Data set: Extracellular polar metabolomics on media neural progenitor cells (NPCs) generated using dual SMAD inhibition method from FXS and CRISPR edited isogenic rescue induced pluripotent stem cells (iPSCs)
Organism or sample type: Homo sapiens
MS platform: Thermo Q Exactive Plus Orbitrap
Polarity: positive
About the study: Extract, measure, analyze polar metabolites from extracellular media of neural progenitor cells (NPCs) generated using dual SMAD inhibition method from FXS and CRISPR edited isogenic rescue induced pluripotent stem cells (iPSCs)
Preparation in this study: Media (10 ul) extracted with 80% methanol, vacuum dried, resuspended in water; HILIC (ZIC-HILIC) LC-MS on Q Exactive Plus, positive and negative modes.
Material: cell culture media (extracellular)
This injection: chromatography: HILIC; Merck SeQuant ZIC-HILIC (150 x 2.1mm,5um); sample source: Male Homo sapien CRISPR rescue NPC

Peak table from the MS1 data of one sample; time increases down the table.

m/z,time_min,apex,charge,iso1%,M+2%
247.128,8.19,1.2e5,-,-,-
229.118,8.22,5.0e5,-,-,-
277.165,8.22,4.5e5,-,-,-
664.115,8.22,4.5e5,-,-,-
274.092,8.22,4.4e5,-,-,-
337.096,8.22,3.7e5,-,-,-
220.144,8.22,3.5e5,-,-,-
339.166,8.22,3.4e5,-,-,-
279.181,8.22,2.8e5,-,-,-
112.076,8.22,2.6e5,-,-,-
206.128,8.22,2.3e5,-,-,-
185.092,8.22,2.3e5,-,-,-
461.183,8.22,2.2e5,-,-,-
248.233,8.22,2.1e5,-,-,-
265.165,8.22,2.0e5,-,-,-
184.108,8.22,1.9e5,-,-,-
195.133,8.22,1.6e5,-,-,-
105.045,8.22,1.6e5,-,-,-
111.044,8.24,5.1e5,-,-,-
323.171,8.24,3.4e5,-,-,-
358.163,8.24,3.2e5,-,-,-
85.052,8.24,2.6e5,-,-,-
293.145,8.24,2.4e5,-,-,-
340.153,8.24,2.2e5,-,-,-
83.050,8.24,2.2e5,-,-,-
317.103,8.24,2.1e5,-,-,-
222.181,8.24,1.8e5,-,-,-
320.160,8.24,1.5e5,-,-,-
255.133,8.24,1.2e5,-,-,-
85.042,8.26,4.2e5,-,-,-
210.072,8.26,3.0e5,-,-,-
146.092,8.26,2.8e5,-,-,-
251.054,8.26,1.8e5,-,-,-
84.064,8.26,1.3e5,-,-,-
84.048,8.29,5.1e5,-,-,-
147.056,8.29,3.9e5,-,-,-
225.053,8.29,3.7e5,-,-,-
290.084,8.29,2.9e5,-,-,-
199.107,8.29,2.2e5,-,-,-
94.065,8.29,2.1e5,-,-,-
164.092,8.29,8.3e4,-,-,-
130.069,8.31,4.8e5,-,-,-
147.092,8.31,4.7e5,-,-,-
511.161,8.31,1.7e5,-,-,-
119.118,8.31,1.5e5,-,-,-
196.144,8.34,4.9e5,-,-,-
165.102,8.34,4.9e5,-,-,-
210.123,8.34,4.2e5,-,-,-
225.087,8.34,4.2e5,-,-,-
192.113,8.34,4.1e5,-,-,-
147.091,8.34,3.8e5,-,-,-
257.113,8.34,3.8e5,-,-,-
123.092,8.34,3.6e5,-,-,-
237.123,8.34,3.4e5,-,-,-
321.155,8.34,2.7e5,-,-,-
116.034,8.34,2.5e5,-,-,-
222.076,8.34,2.5e5,-,-,-
168.113,8.34,2.2e5,-,-,-
219.112,8.34,2.2e5,-,-,-
225.131,8.34,2.2e5,-,-,-
222.123,8.34,2.2e5,-,-,-
248.139,8.34,2.1e5,-,-,-
338.170,8.34,1.9e5,-,-,-
221.128,8.34,1.9e5,-,-,-
232.144,8.34,1.8e5,-,-,-
161.128,8.34,1.2e5,-,-,-
227.102,8.34,1.1e5,-,-,-
241.118,8.34,1.1e5,-,-,-
120.091,8.34,1.0e5,-,-,-
221.092,8.34,9.9e4,-,-,-
181.097,8.36,4.8e5,-,-,-
139.086,8.36,4.5e5,-,-,-
360.149,8.36,4.0e5,-,-,-
191.186,8.36,3.9e5,-,-,-
183.113,8.36,3.6e5,-,-,-
533.156,8.36,2.6e5,-,-,-
268.186,8.36,2.3e5,-,-,-
127.039,8.36,2.2e5,-,-,-
183.080,8.36,1.8e5,-,-,-
228.134,8.36,1.6e5,-,-,-
213.142,8.36,1.6e5,-,-,-
135.092,8.36,1.6e5,-,-,-
252.191,8.36,1.4e5,-,-,-
138.055,8.36,1.4e5,-,-,-
188.139,8.36,1.3e5,-,-,-
223.107,8.36,1.2e5,-,-,-
325.112,8.36,1.1e5,-,-,-
164.070,8.36,1.1e5,-,-,-
203.223,8.36,9.8e4,-,-,-
294.202,8.38,3.4e5,-,-,-
317.095,8.38,3.4e5,-,-,-
97.029,8.38,1.8e5,-,-,-
215.102,8.38,1.6e5,-,-,-
145.050,8.38,1.3e5,-,-,-
218.092,8.38,9.0e4,-,-,-
161.071,8.38,8.9e4,-,-,-
179.118,8.41,3.9e5,-,-,-
295.113,8.41,3.7e5,-,-,-
264.191,8.41,3.5e5,-,-,-
155.042,8.41,2.7e5,-,-,-
175.086,8.41,2.6e5,-,-,-
167.081,8.41,2.5e5,-,-,-
238.071,8.41,2.1e5,-,-,-
154.097,8.41,2.0e5,-,-,-
213.087,8.41,1.9e5,-,-,-
219.076,8.41,1.8e5,-,-,-
183.076,8.41,1.8e5,-,-,-
130.123,8.41,1.7e5,-,-,-
224.139,8.41,1.3e5,-,-,-
215.139,8.41,1.2e5,-,-,-
196.108,8.41,1.1e5,-,-,-
145.076,8.41,1.1e5,-,-,-
195.076,8.43,3.1e5,-,-,-
156.113,8.43,2.8e5,-,-,-
197.092,8.43,1.9e5,-,-,-
133.076,8.43,1.3e5,-,-,-
160.181,8.43,1.2e5,-,-,-
136.076,8.43,1.0e5,-,-,-
238.107,8.43,8.8e4,-,-,-
72.045,8.43,8.1e4,-,-,-
177.025,8.45,2.0e5,-,-,-
267.097,8.45,1.4e5,-,-,-
120.044,8.45,1.1e5,-,-,-
142.086,8.45,9.3e4,-,-,-
131.081,8.45,9.2e4,-,-,-
179.081,8.48,1.1e5,-,-,-
194.081,8.48,8.1e4,-,-,-
132.149,8.50,2.5e5,-,-,-
181.133,8.50,1.1e5,-,-,-
281.160,8.50,9.1e4,-,-,-
205.097,8.50,6.9e4,-,-,-
142.050,8.50,6.8e4,-,-,-
217.097,8.53,9.0e4,-,-,-
180.102,8.53,7.9e4,-,-,-
150.014,8.55,2.7e5,-,-,-
247.106,8.55,1.4e5,-,-,-
161.165,8.55,1.2e5,-,-,-
180.062,8.55,1.1e5,-,-,-
87.044,8.55,8.9e4,-,-,-
178.133,8.57,4.3e5,-,-,-
91.055,8.57,1.8e5,-,-,-
146.129,8.57,1.6e5,-,-,-
260.074,8.57,1.5e5,-,-,-
118.134,8.57,1.4e5,-,-,-
139.050,8.57,1.2e5,-,-,-
198.075,8.57,1.2e5,-,-,-
281.190,8.57,9.7e4,-,-,-
218.081,8.57,8.6e4,-,-,-
208.133,8.57,6.7e4,-,-,-
176.139,8.57,5.6e4,-,-,-
145.170,8.57,5.6e4,-,-,-
291.049,8.60,2.0e5,-,-,-
170.081,8.60,1.9e5,-,-,-
231.181,8.60,1.2e5,-,-,-
212.118,8.60,1.0e5,-,-,-
200.058,8.60,8.2e4,-,-,-
233.061,8.60,7.8e4,-,-,-
96.064,8.60,6.7e4,-,-,-
76.040,8.62,3.9e5,-,-,-
227.033,8.62,1.9e5,-,-,-
275.072,8.62,1.9e5,-,-,-
194.093,8.62,1.1e5,-,-,-
159.092,8.62,1.1e5,-,-,-
130.106,8.62,8.0e4,-,-,-
249.144,8.62,7.8e4,-,-,-
264.134,8.62,6.9e4,-,-,-
250.118,8.62,6.8e4,-,-,-
312.212,8.62,6.7e4,-,-,-
142.097,8.64,2.9e5,-,-,-
146.980,8.64,2.3e5,-,-,-
339.064,8.64,1.6e5,-,-,-
316.190,8.64,1.6e5,-,-,-
107.053,8.64,1.4e5,-,-,-
170.042,8.64,1.4e5,-,-,-
190.071,8.64,9.2e4,-,-,-
363.137,8.64,6.4e4,-,-,-
192.024,8.67,5.2e5,-,-,-
333.060,8.67,2.7e5,-,-,-
317.082,8.67,2.5e5,-,-,-
163.086,8.67,1.9e5,-,-,-
226.037,8.67,1.9e5,-,-,-
212.212,8.67,1.8e5,-,-,-
144.102,8.67,1.4e5,-,-,-
118.091,8.67,1.4e5,-,-,-
361.058,8.67,1.2e5,-,-,-
156.149,8.67,1.2e5,-,-,-
232.040,8.67,1.1e5,-,-,-
184.144,8.67,1.0e5,-,-,-
142.105,8.67,9.2e4,-,-,-
225.123,8.67,8.6e4,-,-,-
263.175,8.67,8.3e4,-,-,-
152.057,8.67,6.0e4,-,-,-
179.154,8.69,5.2e5,1,11,-
191.081,8.69,1.4e5,-,-,-
240.086,8.69,1.3e5,-,-,-
127.106,8.69,1.2e5,-,-,-
355.042,8.69,1.1e5,-,-,-
118.061,8.69,1.1e5,-,-,-
291.118,8.69,1.0e5,-,-,-
168.149,8.69,1.0e5,-,-,-
71.061,8.69,8.4e4,-,-,-
105.110,8.69,8.1e4,-,-,-
149.057,8.69,7.1e4,-,-,-
150.077,8.72,2.3e5,-,-,-
153.121,8.72,9.7e4,-,-,-
134.081,8.72,9.2e4,-,-,-
241.118,8.72,6.7e4,-,-,-
213.171,8.72,6.6e4,-,-,-
212.004,8.72,6.6e4,-,-,-
163.144,8.72,6.6e4,-,-,-
115.106,8.72,6.4e4,-,-,-
249.054,8.74,2.2e5,-,-,-
180.138,8.74,1.6e5,-,-,-
185.165,8.74,9.1e4,-,-,-
112.095,8.74,9.1e4,-,-,-
176.103,8.74,8.4e4,-,-,-
196.097,8.74,7.5e4,-,-,-
112.039,8.74,7.3e4,-,-,-
148.108,8.74,6.7e4,-,-,-
155.137,8.74,6.1e4,-,-,-
124.041,8.76,1.3e5,-,-,-
319.045,8.76,9.9e4,-,-,-
303.067,8.76,9.9e4,-,-,-
237.196,8.76,6.9e4,-,-,-
159.076,8.79,1.5e5,-,-,-
226.082,8.79,1.2e5,-,-,-
142.086,8.79,8.3e4,-,-,-
261.056,8.79,8.2e4,-,-,-
220.081,8.79,7.7e4,-,-,-
122.086,8.79,5.4e4,-,-,-
166.064,8.79,4.8e4,-,-,-
152.070,8.81,2.8e5,-,-,-
327.011,8.81,1.2e5,-,-,-
355.010,8.81,1.2e5,-,-,-
254.044,8.81,7.4e4,-,-,-
167.093,8.81,6.0e4,-,-,-
339.264,8.81,5.4e4,-,-,-
305.029,8.84,1.5e5,-,-,-
311.033,8.84,1.2e5,-,-,-
289.051,8.84,1.2e5,-,-,-
74.024,8.84,1.1e5,-,-,-
212.022,8.84,1.0e5,-,-,-
343.200,8.84,7.3e4,-,-,-
152.082,8.84,6.9e4,-,-,-
116.034,8.86,1.1e5,-,-,-
333.028,8.86,1.1e5,-,-,-
199.990,8.86,6.1e4,-,-,-
226.155,8.86,5.8e4,-,-,-
148.133,8.88,1.3e5,-,-,-
213.018,8.88,1.1e5,-,-,-
197.040,8.88,7.6e4,-,-,-
208.133,8.88,6.2e4,-,-,-
225.087,8.88,5.9e4,-,-,-
235.000,8.88,5.3e4,-,-,-
240.109,8.91,9.0e4,-,-,-
188.092,8.91,8.4e4,-,-,-
114.128,8.91,6.5e4,-,-,-
219.022,8.91,6.2e4,-,-,-
190.155,8.91,6.0e4,-,-,-
147.149,8.93,9.4e4,-,-,-
198.160,8.93,5.1e4,-,-,-
118.082,8.96,1.5e5,-,-,-
149.107,8.96,6.3e4,-,-,-
128.107,8.96,5.0e4,-,-,-
218.150,8.96,4.3e4,-,-,-
310.114,8.98,9.1e4,-,-,-
124.041,9.00,1.2e5,-,-,-
100.022,9.00,7.6e4,-,-,-
210.112,9.00,7.3e4,-,-,-
251.096,9.00,5.9e4,-,-,-
239.248,9.00,5.0e4,-,-,-
235.996,9.03,1.7e5,-,-,-
116.126,9.03,4.1e4,-,-,-
164.118,9.05,3.5e5,-,-,-
276.118,9.05,2.4e5,-,-,-
204.179,9.05,1.5e5,-,-,-
222.112,9.05,1.2e5,-,-,-
204.123,9.05,1.0e5,-,-,-
115.106,9.05,7.9e4,-,-,-
116.090,9.05,6.5e4,-,-,-
118.092,9.05,5.7e4,-,-,-
140.107,9.05,5.1e4,-,-,-
312.212,9.05,4.9e4,-,-,-
365.206,9.05,4.2e4,-,-,-
197.128,9.08,2.7e5,-,-,-
162.102,9.08,1.7e5,-,-,-
73.077,9.08,1.6e5,-,-,-
118.082,9.08,1.5e5,-,-,-
221.003,9.08,1.4e5,-,-,-
167.154,9.08,1.3e5,-,-,-
230.140,9.08,1.1e5,-,-,-
143.118,9.08,1.1e5,-,-,-
105.110,9.08,1.0e5,-,-,-
126.091,9.08,7.4e4,-,-,-
180.149,9.08,6.2e4,-,-,-
117.139,9.08,5.8e4,-,-,-
129.122,9.08,5.3e4,-,-,-
270.109,9.08,5.2e4,-,-,-
298.052,9.10,2.4e5,-,-,-
255.046,9.10,7.3e4,-,-,-
144.138,9.10,6.9e4,-,-,-
172.071,9.10,6.2e4,-,-,-
204.086,9.12,6.7e4,-,-,-
320.034,9.12,6.1e4,-,-,-
154.053,9.12,6.0e4,-,-,-
215.158,9.12,5.3e4,-,-,-
212.084,9.12,5.0e4,-,-,-
381.079,9.12,4.9e4,-,-,-
88.073,9.15,1.1e5,-,-,-
202.107,9.15,5.1e4,-,-,-
176.118,9.17,3.9e5,-,-,-
167.118,9.17,1.5e5,-,-,-
106.099,9.17,1.3e5,-,-,-
119.083,9.17,7.9e4,-,-,-
200.139,9.20,8.8e4,-,-,-
214.126,9.20,8.1e4,-,-,-
167.093,9.20,7.6e4,-,-,-
178.105,9.20,6.7e4,-,-,-
157.170,9.20,5.9e4,-,-,-
201.160,9.20,5.6e4,-,-,-
156.138,9.20,5.5e4,-,-,-
156.102,9.20,5.4e4,-,-,-
205.097,9.20,5.1e4,-,-,-
112.039,9.20,5.1e4,-,-,-
278.247,9.22,5.1e4,-,-,-
360.149,9.24,7.1e4,-,-,-
366.108,9.24,7.0e4,-,-,-
214.099,9.24,5.9e4,-,-,-
97.040,9.24,4.7e4,-,-,-
285.020,9.27,2.1e5,-,-,-
192.138,9.27,6.3e4,-,-,-
503.024,9.27,5.6e4,-,-,-
172.144,9.27,5.0e4,-,-,-
195.025,9.27,4.4e4,-,-,-
304.027,9.29,2.4e5,-,-,-
320.004,9.29,2.0e5,-,-,-
151.983,9.29,1.2e5,-,-,-
328.207,9.29,7.9e4,-,-,-
519.001,9.29,6.9e4,-,-,-
176.139,9.29,6.7e4,-,-,-
341.986,9.29,6.2e4,-,-,-
257.113,9.29,5.9e4,-,-,-
122.086,9.29,5.5e4,-,-,-
166.046,9.29,4.8e4,-,-,-
120.011,9.29,4.2e4,-,-,-
284.995,9.32,3.4e5,-,-,-
203.154,9.32,2.2e5,-,-,-
278.987,9.32,8.3e4,-,-,-
122.027,9.32,7.4e4,-,-,-
259.190,9.32,6.9e4,-,-,-
253.147,9.32,4.9e4,-,-,-
306.976,9.34,1.1e5,-,-,-
319.008,9.34,8.8e4,-,-,-
306.024,9.34,5.0e4,-,-,-
280.983,9.34,4.8e4,-,-,-
326.008,9.36,8.7e4,-,-,-
130.134,9.36,5.7e4,-,-,-
126.066,9.39,5.6e4,-,-,-
138.091,9.39,5.3e4,-,-,-
189.113,9.39,4.0e4,-,-,-
291.155,9.41,4.2e5,-,-,-
273.144,9.41,7.0e4,-,-,-
118.092,9.41,5.0e4,-,-,-
75.056,9.43,5.3e4,-,-,-
147.168,9.43,4.8e4,-,-,-
249.101,9.43,4.0e4,-,-,-
88.079,9.46,1.1e5,-,-,-
87.056,9.46,5.2e4,-,-,-
124.041,9.48,1.3e5,-,-,-
105.106,9.48,9.2e4,-,-,-
152.082,9.48,6.6e4,-,-,-
150.091,9.48,5.4e4,-,-,-
246.133,9.51,9.9e4,-,-,-
138.066,9.51,8.2e4,-,-,-
251.097,9.51,6.3e4,-,-,-
181.133,9.51,5.9e4,-,-,-
208.165,9.51,5.7e4,-,-,-
134.071,9.51,4.5e4,-,-,-
209.128,9.51,4.3e4,-,-,-
209.149,9.53,2.4e5,-,-,-
270.109,9.53,5.5e4,-,-,-
83.050,9.53,5.4e4,-,-,-
131.053,9.53,5.1e4,-,-,-
198.160,9.53,4.6e4,-,-,-
122.077,9.53,4.5e4,-,-,-
174.102,9.55,1.1e5,-,-,-
166.064,9.55,7.4e4,-,-,-
155.129,9.55,6.6e4,-,-,-
220.144,9.55,4.6e4,-,-,-
217.154,9.55,4.5e4,-,-,-
278.903,9.58,6.3e4,-,-,-
210.133,9.58,4.8e4,-,-,-
212.084,9.58,4.4e4,-,-,-
211.108,9.60,1.2e5,-,-,-
119.060,9.60,6.5e4,-,-,-
208.133,9.60,5.3e4,-,-,-
211.144,9.60,5.2e4,-,-,-
281.190,9.63,5.8e4,-,-,-
218.124,9.63,5.7e4,-,-,-
218.936,9.63,5.1e4,-,-,-
